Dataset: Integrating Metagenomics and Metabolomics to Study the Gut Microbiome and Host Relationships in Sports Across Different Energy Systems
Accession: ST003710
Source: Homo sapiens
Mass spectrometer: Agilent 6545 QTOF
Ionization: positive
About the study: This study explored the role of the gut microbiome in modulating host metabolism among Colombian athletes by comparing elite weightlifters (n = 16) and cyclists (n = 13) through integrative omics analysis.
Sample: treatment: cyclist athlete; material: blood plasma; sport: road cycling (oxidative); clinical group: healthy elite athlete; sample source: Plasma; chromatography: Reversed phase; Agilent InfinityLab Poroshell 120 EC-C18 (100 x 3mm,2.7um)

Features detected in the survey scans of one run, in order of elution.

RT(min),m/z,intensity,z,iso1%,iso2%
16.29,587.456,1.7e3,-,-,-
16.29,577.520,1.7e3,-,-,-
16.29,593.439,1.6e3,-,-,-
16.30,524.417,7.6e3,-,-,-
16.30,756.589,7.0e3,-,-,-
16.30,775.603,4.0e3,1,53,-
16.30,309.279,3.9e3,-,-,-
16.30,552.197,3.1e3,-,-,-
16.30,720.554,2.7e3,-,-,-
16.30,419.352,2.3e3,-,-,-
16.30,149.058,1.9e3,-,-,-
16.30,898.653,1.8e3,-,-,-
16.32,284.296,9.0e3,-,-,-
16.32,642.631,6.1e3,1,43,-
16.32,815.694,3.7e3,-,-,-
16.32,610.505,3.3e3,-,-,-
16.32,539.431,2.2e3,-,-,-
16.32,883.637,2.1e3,-,-,-
16.32,631.484,2.0e3,-,-,-
16.32,403.358,1.9e3,-,-,-
16.32,577.127,1.5e3,-,-,-
16.32,410.347,1.4e3,-,-,-
16.34,579.461,3.9e3,-,-,-
16.34,298.367,2.8e3,-,-,-
16.34,948.464,2.3e3,-,-,-
16.34,221.085,2.2e3,-,-,-
16.34,558.461,2.1e3,-,-,-
16.34,749.529,2.1e3,-,-,-
16.34,779.579,2.1e3,-,-,-
16.34,732.676,1.7e3,-,-,-
16.34,550.630,1.6e3,-,-,-
16.35,821.591,5.0e3,-,-,-
16.35,133.086,4.7e3,-,-,-
16.35,750.544,4.0e3,-,-,-
16.35,89.060,3.3e3,-,-,-
16.35,748.578,2.8e3,-,-,-
16.35,705.634,2.4e3,-,-,-
16.35,889.806,1.4e3,-,-,-
16.35,790.678,1.4e3,-,-,-
16.35,742.649,1.4e3,-,-,-
16.37,480.390,8.1e3,-,-,-
16.37,753.587,3.1e3,-,-,-
16.37,742.619,2.8e3,-,-,-
16.37,503.377,2.0e3,-,-,-
16.37,888.527,1.6e3,-,-,-
16.37,741.562,1.6e3,-,-,-
16.37,610.185,1.5e3,-,-,-
16.39,820.620,8.2e3,-,-,-
16.39,1096.794,3.6e3,-,-,-
16.39,195.123,2.0e3,-,-,-
16.39,852.448,1.9e3,-,-,-
16.39,540.442,1.6e3,-,-,-
16.40,728.577,4.0e3,-,-,-
16.40,718.535,3.8e3,1,50,-
16.40,743.613,2.6e3,-,-,-
16.40,503.108,1.6e3,-,-,-
16.40,868.632,1.5e3,-,-,-
16.40,914.678,1.5e3,-,-,-
16.40,923.476,1.4e3,-,-,-
16.42,212.238,2.1e3,-,-,-
16.42,819.572,2.0e3,-,-,-
16.42,568.456,1.7e3,-,-,-
16.44,1052.767,3.9e3,-,-,-
16.44,372.294,3.1e3,-,-,-
16.44,690.563,1.7e3,-,-,-
16.45,436.365,6.8e3,-,-,-
16.45,850.252,4.8e3,1,69,65
16.45,748.530,3.8e3,-,-,-
16.45,753.564,3.1e3,-,-,-
16.45,774.656,2.2e3,-,-,-
16.45,856.716,1.6e3,-,-,-
16.47,521.442,2.0e3,-,-,-
16.47,853.251,1.9e3,-,-,-
16.47,837.676,1.8e3,-,-,-
16.47,885.507,1.6e3,-,-,-
16.47,816.698,1.5e3,-,-,-
16.49,513.388,8.8e3,2,71,-
16.49,1008.743,3.6e3,-,-,-
16.49,319.299,3.5e3,-,-,-
16.49,228.269,3.4e3,-,-,-
16.49,549.451,2.3e3,-,-,-
16.49,854.288,2.1e3,-,-,-
16.49,920.468,1.7e3,-,-,-
16.49,796.736,1.7e3,-,-,-
16.49,735.609,1.5e3,-,-,-
16.50,495.405,8.6e3,1,46,-
16.50,749.538,2.2e3,-,-,-
16.50,649.519,2.2e3,-,-,-
16.50,590.476,2.0e3,-,-,-
16.50,177.112,2.0e3,-,-,-
16.52,521.422,8.3e3,-,-,-
16.52,517.387,6.4e3,-,-,-
16.52,267.269,6.1e3,-,-,-
16.52,441.299,6.0e3,-,-,-
16.52,491.374,5.9e3,2,41,-
16.52,519.405,5.3e3,-,-,-
16.52,97.101,3.6e3,-,-,-
16.52,149.036,3.6e3,-,-,-
16.52,561.413,2.9e3,-,-,-
16.52,545.419,2.8e3,-,-,-
16.52,595.435,2.8e3,-,-,-
16.52,541.387,2.7e3,-,-,-
16.52,669.494,2.7e3,-,-,-
16.52,559.397,2.7e3,-,-,-
16.52,123.117,2.6e3,-,-,-
16.52,870.651,2.5e3,-,-,-
16.52,419.355,2.2e3,-,-,-
16.52,406.368,2.1e3,-,-,-
16.52,571.432,1.9e3,-,-,-
16.54,359.317,4.7e3,-,-,-
16.54,964.716,4.3e3,-,-,-
16.54,587.513,3.5e3,-,-,-
16.54,589.445,3.4e3,-,-,-
16.54,95.086,3.3e3,-,-,-
16.54,360.324,3.0e3,-,-,-
16.54,748.587,2.9e3,-,-,-
16.54,618.478,2.6e3,-,-,-
16.54,435.369,2.5e3,-,-,-
16.54,633.466,2.3e3,-,-,-
16.54,393.322,2.1e3,-,-,-
16.54,756.632,2.0e3,-,-,-
16.54,770.517,2.0e3,-,-,-
16.54,775.636,1.9e3,-,-,-
16.54,846.639,1.6e3,-,-,-
16.55,547.521,6.2e3,1,43,-
16.55,452.395,4.2e3,-,-,-
16.55,768.496,2.9e3,1,68,-
16.55,597.448,2.2e3,-,-,-
16.55,850.609,2.1e3,-,-,-
16.55,887.527,1.7e3,-,-,-
16.55,721.586,1.6e3,-,-,-
16.55,898.610,1.5e3,-,-,-
16.57,648.517,7.8e3,-,-,-
16.57,256.264,5.1e3,-,-,-
16.57,833.647,5.0e3,-,-,-
16.57,753.576,3.1e3,-,-,-
16.57,457.351,2.9e3,-,-,-
16.57,755.538,2.5e3,-,-,-
16.57,340.393,2.5e3,-,-,-
16.57,638.484,1.7e3,-,-,-
16.58,920.689,5.4e3,-,-,-
16.58,587.429,4.0e3,-,-,-
16.58,537.415,2.8e3,-,-,-
16.58,458.349,2.6e3,-,-,-
16.60,798.600,7.7e3,-,-,-
16.60,505.425,5.9e3,-,-,-
16.60,391.357,3.1e3,-,-,-
16.60,533.411,2.9e3,-,-,-
16.60,405.373,1.8e3,-,-,-
16.60,801.619,1.7e3,-,-,-
16.60,883.978,1.7e3,-,-,-
16.60,754.590,1.7e3,-,-,-
16.60,529.427,1.7e3,-,-,-
16.62,360.291,4.8e3,-,-,-
16.62,304.228,4.7e3,-,-,-
16.62,210.186,4.6e3,-,-,-
16.62,445.120,3.9e3,-,-,-
16.62,429.089,3.2e3,-,-,-
16.62,668.531,2.0e3,-,-,-
16.62,577.128,2.0e3,-,-,-
16.62,802.577,1.9e3,-,-,-
16.62,107.049,1.9e3,-,-,-
16.63,876.663,7.5e3,1,43,-
16.63,553.391,7.2e3,1,31,-
16.63,820.613,6.4e3,-,-,-
16.63,630.480,4.4e3,1,39,-
16.63,565.568,3.8e3,-,-,-
16.63,720.576,2.3e3,-,-,-
16.63,610.185,1.9e3,-,-,-
16.63,825.653,1.7e3,-,-,-
16.65,692.620,4.3e3,-,-,-
16.65,866.501,2.0e3,-,-,-
16.65,697.653,1.8e3,-,-,-
16.67,425.306,8.8e3,-,-,-
16.67,826.625,3.6e3,1,73,-
16.67,591.431,3.2e3,-,-,-
16.67,814.574,3.0e3,-,-,-
16.67,129.018,2.7e3,-,-,-
16.67,832.695,2.4e3,-,-,-
16.67,127.075,1.9e3,-,-,-
16.67,135.044,1.8e3,-,-,-
16.68,425.363,5.8e3,-,-,-
16.68,150.027,3.7e3,-,-,-
16.68,723.510,3.6e3,-,-,-
16.68,804.597,3.4e3,-,-,-
16.68,149.058,2.4e3,-,-,-
16.68,135.117,2.1e3,-,-,-
16.68,793.649,2.0e3,-,-,-
16.68,1068.650,1.9e3,-,-,-
16.70,630.195,6.8e3,-,-,-
16.70,223.064,6.0e3,-,-,-
16.70,155.070,4.7e3,-,-,-
16.70,372.103,4.4e3,-,-,-
16.70,522.424,3.6e3,-,-,-
16.70,434.326,2.0e3,-,-,-
16.70,824.769,2.0e3,-,-,-
16.70,437.359,1.9e3,-,-,-
16.70,675.509,1.7e3,-,-,-
16.70,339.380,1.7e3,-,-,-
16.70,281.212,1.6e3,-,-,-
16.72,285.336,2.1e3,-,-,-
16.72,974.481,2.0e3,-,-,-
16.72,778.691,1.8e3,-,-,-
16.72,441.321,1.5e3,-,-,-
16.73,924.271,3.2e3,-,-,-
16.73,426.367,2.1e3,-,-,-
16.73,862.512,1.9e3,-,-,-
16.73,951.483,1.7e3,-,-,-
16.75,684.203,9.1e3,-,-,-
16.75,498.401,3.7e3,-,-,-
16.75,926.271,3.0e3,1,53,-
16.75,212.238,2.6e3,-,-,-
16.75,399.251,2.3e3,-,-,-
16.75,830.617,2.0e3,-,-,-
16.75,637.952,1.7e3,-,-,-
16.75,768.709,1.5e3,-,-,-
16.77,654.605,6.1e3,1,43,-
16.77,687.202,2.8e3,-,-,-
16.77,435.347,2.5e3,-,-,-
16.77,854.290,2.2e3,-,-,-
16.77,724.527,2.1e3,-,-,-
16.77,800.547,2.0e3,-,-,-
16.77,369.430,1.9e3,-,-,-
16.77,512.416,1.8e3,-,-,-
16.77,802.630,1.7e3,-,-,-
16.77,433.332,1.3e3,-,-,-
16.78,496.421,5.0e3,1,52,-
16.78,547.403,4.3e3,-,-,-
16.78,925.272,2.6e3,-,-,-
16.78,270.334,1.6e3,-,-,-
16.80,685.204,6.9e3,-,-,-
16.80,771.574,4.6e3,-,-,-
16.80,501.377,2.6e3,-,-,-
16.80,595.435,2.5e3,-,-,-
16.80,753.587,1.9e3,-,-,-
16.80,728.522,1.9e3,-,-,-
16.80,920.466,1.6e3,-,-,-
16.82,488.395,4.2e3,1,49,-
16.82,327.254,4.0e3,-,-,-
16.82,563.429,3.0e3,-,-,-
16.82,549.411,3.0e3,-,-,-
16.82,794.684,2.2e3,-,-,-
16.82,765.591,2.2e3,-,-,-
16.82,585.429,2.2e3,-,-,-
16.82,556.444,1.8e3,-,-,-
16.82,756.666,1.8e3,-,-,-
16.82,825.654,1.5e3,-,-,-
16.83,906.494,7.3e3,-,-,-
16.83,776.579,4.2e3,1,60,-
16.83,898.318,2.3e3,-,-,-
16.83,776.611,2.2e3,-,-,-
16.83,740.526,2.1e3,-,-,-
16.83,883.306,2.1e3,-,-,-
16.83,305.139,2.0e3,-,-,-
16.85,543.403,3.9e3,-,-,-
16.85,503.410,3.5e3,-,-,-
16.85,858.650,3.1e3,1,80,-
16.85,593.428,2.9e3,-,-,-
16.85,819.571,2.4e3,-,-,-
16.85,610.504,2.2e3,-,-,-
16.85,803.597,1.9e3,-,-,-
16.85,740.640,1.8e3,-,-,-
16.87,686.203,5.1e3,-,-,-
16.87,851.252,3.5e3,-,-,-
16.87,582.247,2.4e3,-,-,-
16.87,721.505,2.2e3,-,-,-
16.87,883.975,2.2e3,-,-,-
16.87,613.445,1.8e3,-,-,-
16.88,701.411,4.9e3,-,-,-
16.88,738.573,3.6e3,-,-,-
16.88,852.251,3.5e3,1,49,-
16.88,541.452,2.7e3,-,-,-
16.88,298.380,2.5e3,-,-,-
16.88,283.264,2.3e3,-,-,-
16.88,887.530,2.2e3,-,-,-
16.88,998.290,2.2e3,-,-,-
16.88,868.629,2.0e3,-,-,-
16.88,769.672,2.0e3,-,-,-
16.88,802.615,1.9e3,-,-,-
16.88,862.510,1.8e3,-,-,-
16.90,637.502,7.4e3,1,41,-
16.90,407.389,6.1e3,-,-,-
16.90,281.248,5.6e3,-,-,-
16.90,465.392,4.1e3,-,-,-
16.90,271.320,3.8e3,-,-,-
16.90,233.154,3.4e3,-,-,-
16.90,615.518,3.1e3,-,-,-
16.90,904.476,3.1e3,-,-,-
16.90,949.470,2.8e3,-,-,-
16.90,545.408,2.8e3,-,-,-
16.90,647.343,2.3e3,-,-,-
16.91,666.464,6.5e3,-,-,-
16.91,682.489,5.4e3,-,-,-
16.91,902.464,5.3e3,1,50,-
16.91,850.252,5.2e3,-,-,-
16.91,551.466,3.9e3,-,-,-
16.91,823.532,2.2e3,-,-,-
16.91,304.334,1.8e3,-,-,-
16.91,80.940,1.6e3,-,-,-
16.93,771.609,8.4e3,-,-,-
16.93,686.441,7.0e3,1,40,-
16.93,540.448,6.3e3,-,-,-
16.93,909.512,6.2e3,-,-,-
16.93,764.596,4.8e3,-,-,-
16.93,671.469,4.2e3,1,53,-
16.93,743.609,3.7e3,-,-,-
16.93,748.580,2.9e3,-,-,-
16.93,749.533,2.5e3,-,-,-
16.93,1046.792,2.2e3,1,94,-
16.95,803.541,8.7e3,-,-,-
16.95,907.497,4.7e3,-,-,-
16.95,840.487,4.4e3,-,-,-
16.95,898.465,3.1e3,-,-,-
16.95,694.497,3.1e3,1,69,-
16.95,950.481,2.9e3,-,-,-
16.95,818.511,2.7e3,-,-,-
16.95,878.477,2.1e3,-,-,-
16.95,815.213,1.9e3,-,-,-
16.96,726.571,9.3e3,-,-,-
16.96,305.304,4.8e3,-,-,-
16.96,896.452,4.1e3,1,61,-
16.96,485.383,3.5e3,-,-,-
16.96,577.520,3.1e3,-,-,-
16.96,102.092,3.0e3,-,-,-
16.96,777.580,2.9e3,-,-,-
16.96,434.360,2.7e3,-,-,-
16.96,702.414,2.7e3,-,-,-
16.96,507.427,2.5e3,-,-,-
16.96,631.484,2.2e3,-,-,-
16.96,796.701,2.0e3,-,-,-
16.96,1000.287,1.9e3,-,-,-
16.98,569.419,8.9e3,-,-,-
16.98,463.400,6.8e3,-,-,-
16.98,299.351,6.2e3,-,-,-
16.98,435.360,3.0e3,-,-,-
16.98,774.636,2.6e3,-,-,-
16.98,774.547,2.3e3,-,-,-
16.98,724.535,1.9e3,-,-,-
17.00,436.400,8.7e3,-,-,-
17.00,607.392,6.6e3,1,53,-
17.00,693.455,5.0e3,-,-,-
17.00,403.359,3.5e3,-,-,-
17.00,910.516,3.1e3,-,-,-
17.00,548.468,2.7e3,-,-,-
17.00,734.616,2.3e3,-,-,-
17.00,869.300,2.2e3,-,-,-
17.00,631.436,2.1e3,-,-,-
17.00,840.634,1.9e3,-,-,-
17.00,999.290,1.8e3,-,-,-
17.01,98.984,6.2e3,-,-,-
17.01,584.474,6.0e3,1,42,-
17.01,586.451,5.8e3,-,-,-
17.01,456.347,5.5e3,1,46,-
17.01,688.501,4.2e3,-,-,-
17.01,859.499,4.1e3,-,-,-
17.01,333.335,3.8e3,-,-,-
17.01,545.418,3.0e3,-,-,-
17.01,525.393,2.2e3,-,-,-
17.01,774.271,2.2e3,-,-,-
17.01,558.459,2.1e3,-,-,-
17.01,771.646,1.9e3,-,-,-
17.01,885.510,1.7e3,-,-,-
17.01,659.407,1.5e3,-,-,-
17.03,908.508,9.1e3,-,-,-
17.03,883.496,6.6e3,-,-,-
17.03,862.627,6.3e3,1,59,-
17.03,107.049,4.0e3,-,-,-
17.03,356.071,3.8e3,-,-,-
17.03,541.366,3.7e3,-,-,-
17.03,431.352,3.4e3,-,-,-
17.03,696.615,3.2e3,-,-,-
17.03,884.611,2.8e3,-,-,-
17.03,976.496,2.3e3,-,-,-
17.03,766.691,2.0e3,-,-,-
17.03,410.348,2.0e3,-,-,-
17.03,796.738,1.7e3,-,-,-
17.05,564.398,8.7e3,-,-,-
17.05,628.500,4.3e3,-,-,-
17.05,549.410,4.3e3,-,-,-
17.05,694.547,2.7e3,-,-,-
17.05,598.452,2.6e3,-,-,-
17.05,135.117,2.5e3,-,-,-
17.05,579.125,2.1e3,-,-,-
17.05,599.462,2.1e3,-,-,-
17.06,559.473,8.9e3,1,48,-
17.06,565.405,8.5e3,-,-,-
17.06,177.055,7.7e3,-,-,-
17.06,633.454,6.9e3,-,-,-
17.06,635.458,3.9e3,-,-,-
17.06,391.356,3.7e3,-,-,-
17.06,163.112,3.7e3,-,-,-
17.06,578.127,3.2e3,-,-,-
17.08,672.529,3.2e3,-,-,-
17.08,177.112,2.5e3,-,-,-
17.08,349.295,1.9e3,-,-,-
17.10,883.401,8.5e3,-,-,-
17.10,225.102,6.4e3,-,-,-
17.10,271.144,6.1e3,-,-,-
17.10,257.127,3.5e3,-,-,-
17.10,642.153,3.2e3,-,-,-
